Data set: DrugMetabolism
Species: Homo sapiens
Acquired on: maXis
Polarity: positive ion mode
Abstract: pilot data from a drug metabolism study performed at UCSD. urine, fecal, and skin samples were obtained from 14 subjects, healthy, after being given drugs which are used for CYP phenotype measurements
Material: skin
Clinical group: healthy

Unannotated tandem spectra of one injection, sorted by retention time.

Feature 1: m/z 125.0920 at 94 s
83.043	25
83.079	8
84.953	36
102.967	6
106.970	4
107.060	4
107.081	41
115.043	8
122.038	7
125.093	100

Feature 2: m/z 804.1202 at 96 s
165.090	4
171.079	4
181.082	7
183.098	100
184.101	13
353.893	3
374.434	4
456.377	4
458.958	3
458.992	3
461.481	5
468.928	4
515.252	4
542.996	4
556.826	4
570.901	3
592.047	5
597.143	3
627.972	4
641.840	4
642.151	3
644.015	15

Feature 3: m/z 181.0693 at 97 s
87.943	6
88.947	7
89.933	10
90.944	14
97.960	7
111.082	9
111.965	13
113.943	7
124.046	14
128.934	7
131.972	6
139.960	8
141.956	17
146.025	7
153.067	12
159.966	43
172.050	10
177.982	9
178.073	10
181.070	100

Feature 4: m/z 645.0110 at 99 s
133.023	21
143.101	22
149.061	31
329.002	16
337.110	12
401.035	16
453.291	22
474.005	16
482.995	12
489.937	20
504.169	14
507.917	12
508.843	16
522.549	16
548.801	13
555.859	15
602.003	14
634.667	12
645.014	100

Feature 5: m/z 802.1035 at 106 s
181.082	100
182.066	4
182.079	6
183.094	14
247.126	5
267.010	6
337.119	5
428.974	7
434.887	5
501.995	4
519.007	4
538.983	5
558.975	4
566.992	4
598.991	4
622.017	4
622.052	5
636.753	6
644.017	14
658.538	4
710.042	4
751.772	5

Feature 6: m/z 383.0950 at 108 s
117.957	3
150.054	3
181.079	7
185.038	9
213.054	3
221.039	18
225.000	3
225.075	5
225.112	29
227.096	5
297.098	4
304.057	3
309.942	5
313.198	3
334.872	3
383.099	100

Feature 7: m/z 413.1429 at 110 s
101.061	6
123.048	4
149.061	11
166.087	6
167.058	9
200.005	5
205.023	4
215.000	4
225.096	4
228.991	4
231.029	4
232.121	5
251.085	5
283.036	5
321.092	5
333.086	6
334.108	4
346.972	5
358.084	5
362.034	6
411.111	6
413.138	100

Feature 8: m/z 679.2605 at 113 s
183.097	6
315.046	7
337.103	55
338.099	12
339.118	6
365.138	100
366.140	40
369.860	8
401.366	6
435.075	8
467.209	7
480.969	6
485.564	6
489.350	7
509.206	8
523.104	5
525.112	5
533.304	6
542.931	9
548.043	7
552.502	8
622.041	6

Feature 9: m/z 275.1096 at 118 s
177.123	7
211.928	8
214.017	6
218.087	6
228.036	8
234.955	5
249.000	5
259.117	11
273.128	5
275.110	100

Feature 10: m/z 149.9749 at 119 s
80.987	5
89.059	7
102.963	5
105.030	30
105.066	5
106.966	6
107.946	5
116.970	7
118.043	8
122.013	10
140.035	8
149.973	100

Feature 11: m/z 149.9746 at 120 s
81.068	14
105.031	15
122.017	13
131.078	14
132.002	10
132.100	12
149.974	100

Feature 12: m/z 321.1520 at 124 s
134.039	7
139.068	8
160.880	9
163.070	6
227.060	8
251.001	8
266.936	8
267.140	9
274.115	10
286.814	8
288.110	13
288.910	11
298.099	7
298.859	9
299.118	8
301.283	7
302.108	8
303.138	81
304.148	10
311.867	7
319.100	7
321.157	100

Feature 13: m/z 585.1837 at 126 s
139.037	30
225.020	8
225.109	9
268.158	8
269.115	8
283.084	24
290.165	11
291.084	100
315.099	12
328.157	10
333.104	10
337.109	18
358.099	11
359.980	10
383.102	16
424.245	11
433.162	11
466.519	8
553.143	9
558.014	15
569.367	10
583.582	9

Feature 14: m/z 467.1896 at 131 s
119.045	6
132.098	7
137.084	8
201.093	8
223.101	10
233.076	13
237.104	11
242.953	8
253.086	8
260.078	7
277.040	9
283.114	11
285.088	8
317.060	10
321.129	12
347.175	7
367.142	9
403.218	7
405.016	8
442.989	7
465.135	7
467.193	100

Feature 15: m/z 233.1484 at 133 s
98.019	2
102.088	4
105.024	3
127.108	2
128.943	2
131.040	3
137.056	3
141.050	3
153.082	3
154.119	11
155.107	4
157.015	2
158.131	3
164.078	3
169.079	4
172.132	7
179.101	4
207.105	5
209.057	3
215.141	6
216.097	2
233.148	100

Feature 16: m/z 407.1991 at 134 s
127.035	6
149.061	6
151.035	9
163.071	8
169.086	7
174.132	6
191.078	6
195.075	9
236.075	6
285.073	12
294.093	6
306.077	7
307.114	9
317.078	6
327.089	7
333.104	6
340.073	6
347.168	100
348.168	19
355.134	6
373.223	6
387.049	6

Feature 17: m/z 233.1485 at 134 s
115.048	10
127.077	4
141.047	4
147.007	6
154.121	8
155.124	5
159.002	5
160.071	6
164.050	5
168.046	5
181.042	5
183.062	14
185.078	21
188.031	4
200.074	5
202.050	9
209.076	9
210.850	5
211.054	100
220.057	11
221.057	5
233.148	42

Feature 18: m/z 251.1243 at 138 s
109.027	4
110.960	5
138.129	4
177.000	2
179.069	4
185.085	3
192.152	3
198.027	3
198.966	3
211.904	2
213.054	3
213.073	4
219.075	3
223.096	6
224.101	2
227.933	3
229.075	4
235.095	3
238.083	3
239.050	3
245.110	3
251.124	100

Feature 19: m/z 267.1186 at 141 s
111.965	7
123.043	7
149.055	7
161.088	7
162.052	7
171.062	7
177.006	10
192.104	8
200.079	9
204.045	7
204.082	7
205.062	7
205.121	12
207.093	7
220.159	12
222.994	8
231.254	9
233.001	7
249.114	37
250.094	8
265.118	10
267.118	100

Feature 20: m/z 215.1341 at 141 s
85.036	8
86.057	5
95.079	5
113.053	5
123.069	6
126.127	5
131.970	5
154.122	16
155.102	21
156.101	5
159.996	6
160.995	6
164.025	6
172.040	11
179.071	5
181.088	6
183.017	5
197.067	6
197.125	5
198.147	17
204.104	5
215.130	100

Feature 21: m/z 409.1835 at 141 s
185.060	4
231.030	4
233.079	5
252.089	4
255.123	4
256.191	5
278.163	3
281.104	6
291.088	3
292.122	4
295.075	3
309.136	5
311.105	3
325.071	4
357.028	4
359.245	4
379.219	3
386.685	4
388.061	5
407.135	6
407.187	9
409.187	100

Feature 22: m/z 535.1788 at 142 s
139.048	7
151.028	6
181.047	7
233.083	8
251.132	10
281.142	8
319.115	6
328.155	6
336.366	6
337.107	24
348.377	6
358.996	6
388.048	7
416.699	6
435.054	7
451.179	6
454.995	6
482.091	6
520.208	7
532.228	6
533.163	11
535.180	100

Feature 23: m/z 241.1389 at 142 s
119.083	2
146.111	2
149.012	2
153.081	2
153.103	2
161.059	3
164.077	3
171.122	2
177.080	2
177.124	2
181.233	2
182.053	2
182.090	3
195.100	2
195.130	2
197.126	4
204.109	2
211.133	2
216.084	2
218.075	2
223.138	3
241.139	100

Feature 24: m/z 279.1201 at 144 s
83.016	49
94.020	64
95.045	60
137.056	43
139.045	77
146.064	57
147.901	47
169.093	47
171.101	60
179.062	49
180.107	100
185.970	43
209.150	72
213.915	53
213.935	45
219.054	51
225.148	43
228.073	68
232.031	57
239.233	47
254.915	43
270.082	51

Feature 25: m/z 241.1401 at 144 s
91.049	8
94.065	5
105.030	7
127.069	6
133.024	6
149.094	11
152.937	5
155.047	5
164.070	5
170.073	6
176.069	5
177.092	6
179.115	5
181.083	5
181.985	5
185.078	6
200.148	7
202.097	6
205.087	7
213.078	6
227.034	5
241.141	100

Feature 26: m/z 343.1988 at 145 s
105.028	16
123.039	5
123.112	15
145.050	23
162.069	9
163.072	47
164.077	8
181.045	48
202.105	84
203.106	9
238.114	5
243.147	25
251.068	6
256.156	7
258.989	5
314.077	9
325.089	15
337.004	5
341.155	8
341.187	13
341.685	5
343.199	100

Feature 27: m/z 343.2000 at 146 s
102.964	8
105.029	10
109.025	12
113.092	9
126.995	11
145.026	9
163.073	100
176.101	8
181.045	35
202.108	53
215.002	9
215.041	13
235.055	10
246.035	8
257.045	15
258.069	11
262.884	10
291.113	10
297.102	8
299.102	13
335.160	9
341.187	21

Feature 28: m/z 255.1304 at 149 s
87.038	8
121.098	13
123.076	8
127.109	7
133.097	9
145.100	12
155.106	6
163.072	14
174.966	6
186.131	11
191.112	7
195.098	100
196.057	11
196.100	7
203.144	8
217.098	9
219.145	8
236.104	6
237.044	8
245.033	9
247.096	8
250.992	8

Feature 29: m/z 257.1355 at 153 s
81.064	13
137.020	7
143.131	7
150.133	5
164.074	5
170.044	5
187.077	7
202.133	5
212.226	6
213.221	6
214.082	6
221.115	5
223.100	5
223.154	7
231.070	5
235.080	5
237.108	6
239.117	4
241.088	5
245.027	8
249.064	13
257.136	100

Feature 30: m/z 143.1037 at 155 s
83.078	31
85.059	10
88.017	9
97.096	98
98.100	12
107.079	13
113.957	20
120.018	6
125.063	9
125.092	100
125.963	12
126.096	8
143.105	51

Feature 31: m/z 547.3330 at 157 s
89.055	43
115.069	9
116.075	9
131.072	14
133.081	100
134.084	11
177.110	36
229.127	8
233.083	16
233.278	8
283.185	11
284.089	8
293.705	10
311.125	11
319.099	10
321.133	9
337.104	93
338.112	28
365.132	10
381.118	12
545.201	85
547.336	54

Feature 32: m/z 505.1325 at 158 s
85.024	3
152.112	4
175.162	3
181.045	5
189.130	3
249.074	4
251.124	3
261.109	16
262.110	6
265.141	9
267.154	17
267.182	5
268.172	3
281.135	10
283.025	4
293.135	4
297.101	3
299.150	3
337.111	8
338.114	3
503.177	4
505.130	100

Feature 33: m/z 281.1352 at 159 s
91.945	9
123.038	12
123.109	9
149.056	8
156.001	9
165.092	12
167.068	12
181.046	8
183.102	9
194.103	17
201.112	11
205.084	9
207.100	9
208.064	9
251.120	9
258.107	8
262.174	11
263.137	34
264.128	13
265.141	28
274.049	13
281.133	100

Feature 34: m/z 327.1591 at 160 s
123.113	16
133.063	46
137.055	70
138.057	13
149.053	10
151.073	26
163.076	100
207.136	9
208.132	10
211.090	9
236.103	12
260.085	9
264.112	15
285.755	10
290.084	14
291.101	21
295.129	32
296.128	18
307.147	11
309.206	19
325.125	13
325.178	54

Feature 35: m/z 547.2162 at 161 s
163.072	5
207.064	9
229.154	4
231.060	5
233.083	9
245.067	4
261.109	6
283.026	5
283.103	4
285.130	7
302.096	4
303.097	7
307.147	4
315.091	6
319.116	5
337.106	66
338.110	16
363.138	4
385.135	4
501.223	5
545.199	8
547.216	100

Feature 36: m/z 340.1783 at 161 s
91.049	3
105.030	11
122.056	3
125.091	3
134.100	3
138.022	4
139.075	3
163.071	10
181.048	9
182.074	3
191.076	4
225.109	3
245.142	5
267.156	9
283.153	4
295.058	3
305.184	3
315.116	3
321.833	3
338.109	36
338.172	5
340.179	100

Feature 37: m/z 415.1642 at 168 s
89.055	7
133.082	6
166.089	10
188.103	5
195.091	3
197.029	5
209.049	4
220.026	4
227.062	17
228.061	8
243.029	5
243.143	3
245.069	75
246.069	4
261.041	7
263.080	84
264.085	16
267.077	5
281.091	14
367.079	4
413.212	10
415.163	100

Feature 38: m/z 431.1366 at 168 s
187.001	7
225.023	5
232.065	14
234.084	6
241.136	5
243.032	15
245.075	5
259.045	7
261.040	79
262.043	9
279.053	15
280.123	5
388.119	4
395.246	4
412.118	13
413.131	25
428.234	49
428.731	95
429.154	38
429.232	32
429.466	4
431.134	100

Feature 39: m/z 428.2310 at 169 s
144.073	2
155.067	3
161.092	2
179.142	3
209.107	2
232.072	3
243.028	3
261.036	7
267.085	5
279.136	3
302.112	3
356.138	4
371.156	3
384.749	3
389.125	3
404.232	3
410.218	2
425.254	4
425.708	4
426.157	2
426.253	2
428.231	100

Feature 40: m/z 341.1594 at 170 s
105.030	12
141.052	7
163.072	55
164.078	9
169.049	100
170.055	100
171.062	11
181.045	11
203.112	9
211.089	10
267.085	9
267.144	7
281.183	7
291.120	12
306.139	8
311.045	7
338.109	7
339.100	16
339.129	8
339.181	28
339.215	28
341.158	61

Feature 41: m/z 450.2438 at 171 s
113.003	4
125.093	2
133.082	2
166.089	6
189.067	2
203.068	3
229.123	3
236.016	3
259.086	4
282.099	3
283.193	3
298.169	3
328.201	3
351.222	3
387.095	3
397.243	3
412.146	3
421.161	2
439.253	4
447.244	8
447.729	4
450.245	100

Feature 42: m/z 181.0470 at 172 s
89.055	10
97.061	6
99.040	4
113.960	6
122.032	6
123.035	7
123.079	6
124.037	5
129.036	6
135.942	4
141.955	17
142.022	8
147.996	5
157.974	7
159.962	8
163.076	6
163.108	6
168.065	5
170.066	7
174.972	4
181.046	100

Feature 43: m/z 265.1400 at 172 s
97.028	2
109.061	1
119.037	1
135.119	1
136.027	1
141.126	1
152.066	1
152.111	2
165.124	1
175.017	2
184.073	1
192.081	1
195.050	1
207.095	1
208.094	1
209.117	4
218.073	1
219.993	1
228.099	1
231.155	1
249.150	2
265.140	100

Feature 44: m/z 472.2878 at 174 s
80.048	35
89.056	99
124.075	30
133.083	100
134.084	17
155.100	24
177.111	64
186.106	15
195.115	17
199.127	46
221.136	26
233.072	19
261.108	21
263.126	22
265.141	16
414.128	12
425.186	15
430.256	18
440.417	19
469.269	41
469.749	24
470.283	25

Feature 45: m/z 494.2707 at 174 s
89.056	17
102.062	5
111.070	7
124.078	9
133.082	17
151.035	30
152.038	5
155.096	20
169.041	6
177.110	10
178.115	5
185.081	10
233.084	8
283.153	5
287.051	5
295.080	6
313.094	13
337.097	7
400.156	4
447.135	4
491.263	10
494.271	100

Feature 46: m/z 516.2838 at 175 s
89.056	3
133.082	5
144.075	2
177.107	2
188.103	5
191.100	2
193.156	2
232.127	5
233.078	6
254.144	3
294.187	2
305.137	3
306.134	2
307.150	2
308.129	2
372.713	2
504.037	2
505.291	3
513.269	10
513.776	6
514.280	2
516.284	100

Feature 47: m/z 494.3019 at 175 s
89.056	74
133.085	74
151.037	39
153.052	24
155.097	51
160.990	24
177.107	76
221.136	100
233.080	90
239.111	18
267.053	47
281.118	21
281.146	26
283.084	18
283.152	35
285.066	36
301.095	32
303.033	30
304.041	22
319.107	21
391.145	22
428.230	20

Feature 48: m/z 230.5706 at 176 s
95.047	3
105.029	100
106.033	6
118.998	2
145.010	3
147.982	3
149.057	20
150.059	11
160.989	8
163.025	13
178.999	19
181.037	11
197.010	32
198.010	2
207.052	15
215.021	38
216.026	5
225.064	15

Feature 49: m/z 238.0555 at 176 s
81.028	7
82.033	3
105.029	100
105.064	3
106.034	11
140.983	3
149.057	57
150.059	7
150.972	3
163.071	10
182.975	7
183.977	5
194.953	3
196.951	8
200.980	4
212.984	24
214.987	3
220.993	4
223.928	4
229.094	4
230.993	5
233.095	4

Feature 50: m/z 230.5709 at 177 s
105.029	100
106.030	10
118.996	2
145.015	5
149.058	26
150.061	11
160.989	16
163.026	18
164.031	2
179.000	21
181.038	18
197.010	42
198.018	5
207.053	13
208.061	3
212.099	4
215.020	39
216.023	3
223.026	3
225.067	21
229.040	3

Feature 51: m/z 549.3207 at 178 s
133.084	4
144.075	2
188.097	2
232.128	3
233.077	16
283.028	2
337.104	100
337.161	3
338.107	16
339.111	3

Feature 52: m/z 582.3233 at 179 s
89.055	4
133.082	3
144.074	4
188.099	3
233.071	3
267.154	4
278.040	2
293.136	3
297.146	3
337.104	2
417.172	2
421.154	6
526.308	3
558.019	2
571.333	2
579.216	2
579.282	3
579.329	6
579.808	4
579.843	5
580.321	4
582.325	100

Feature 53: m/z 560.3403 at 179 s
89.054	57
124.078	21
131.066	11
133.083	100
134.083	16
155.097	30
175.096	15
177.108	46
178.119	10
196.096	10
221.136	29
235.093	13
243.151	19
301.146	10
337.103	82
351.181	38
351.215	15
367.159	10
389.087	13
403.146	12
557.287	13
557.804	11

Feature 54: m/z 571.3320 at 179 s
133.084	19
144.075	30
166.084	22
177.107	56
181.048	25
184.073	27
188.100	18
210.114	25
254.144	22
276.152	15
285.066	22
309.068	25
327.081	25
337.108	16
365.135	100
478.576	15
568.280	16
568.308	16
569.232	18
569.297	29
569.333	18
569.360	20

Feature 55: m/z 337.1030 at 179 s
142.029	1
143.089	1
178.064	2
195.051	1
196.033	1
196.074	2
224.080	1
258.127	1
265.121	1
265.141	1
272.173	1
296.159	1
335.139	3
335.184	19
335.303	1
337.105	100

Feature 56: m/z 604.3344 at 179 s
163.075	2
177.106	3
225.077	3
232.130	3
291.158	3
293.164	3
305.141	3
321.176	2
335.178	2
337.109	3
351.169	2
365.134	4
366.142	3
376.107	2
441.948	2
541.215	2
593.335	4
601.334	4
601.835	5
602.207	2
602.350	10
604.336	100

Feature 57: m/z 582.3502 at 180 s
89.056	53
133.084	89
155.092	61
177.112	100
199.126	69
217.105	18
221.134	46
224.058	18
243.150	41
254.136	23
265.132	24
283.031	17
323.112	17
337.102	80
339.161	22
340.145	18
435.135	24
492.182	18
504.727	18
523.263	23
579.340	51
580.356	35

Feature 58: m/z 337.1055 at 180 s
107.045	2
131.081	1
153.080	1
165.995	1
169.054	1
187.059	1
191.075	1
203.092	1
221.076	1
222.061	1
236.083	1
238.920	1
238.995	1
240.120	1
250.098	1
254.988	1
277.132	1
280.175	1
299.121	1
303.088	1
335.180	23
337.104	100

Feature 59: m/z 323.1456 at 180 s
91.060	4
105.029	3
141.084	3
148.039	5
161.131	4
193.100	3
199.028	4
235.132	5
243.086	4
258.118	4
260.178	3
263.121	4
265.152	6
276.203	4
284.004	3
291.064	4
306.155	3
306.206	6
317.033	4
321.125	8
321.161	4
323.147	100

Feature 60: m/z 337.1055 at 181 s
137.057	1
151.069	1
155.101	1
159.080	1
174.135	1
181.036	1
181.055	1
209.080	1
213.986	1
236.058	1
245.075	1
249.119	1
272.136	1
292.152	1
294.152	1
315.669	1
317.114	1
318.177	1
335.126	1
335.183	15
335.227	1
337.105	100

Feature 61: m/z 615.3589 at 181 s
87.039	31
89.053	64
133.080	96
177.106	36
179.073	37
188.100	91
193.052	26
209.081	25
221.113	36
225.080	26
232.128	79
277.104	100
303.106	28
305.129	69
337.108	42
339.110	27
350.111	35
387.183	31
417.154	35
611.823	31
613.324	27
613.360	34

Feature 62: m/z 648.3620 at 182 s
89.053	5
133.077	6
159.095	3
222.145	4
243.147	8
265.164	4
277.098	5
307.195	4
335.181	7
337.104	100
338.107	18
341.136	4
366.189	4
374.940	4
393.209	4
443.172	4
445.189	4
527.166	4
645.214	4
645.352	8
646.382	7
648.362	69

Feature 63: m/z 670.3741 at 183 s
89.054	4
121.073	4
188.103	3
243.152	5
268.170	4
332.091	3
337.104	5
353.182	5
359.234	4
365.192	5
366.866	4
426.218	4
439.345	4
452.269	3
488.175	4
535.723	3
634.077	6
667.238	4
667.377	7
667.897	6
668.402	9
670.375	100
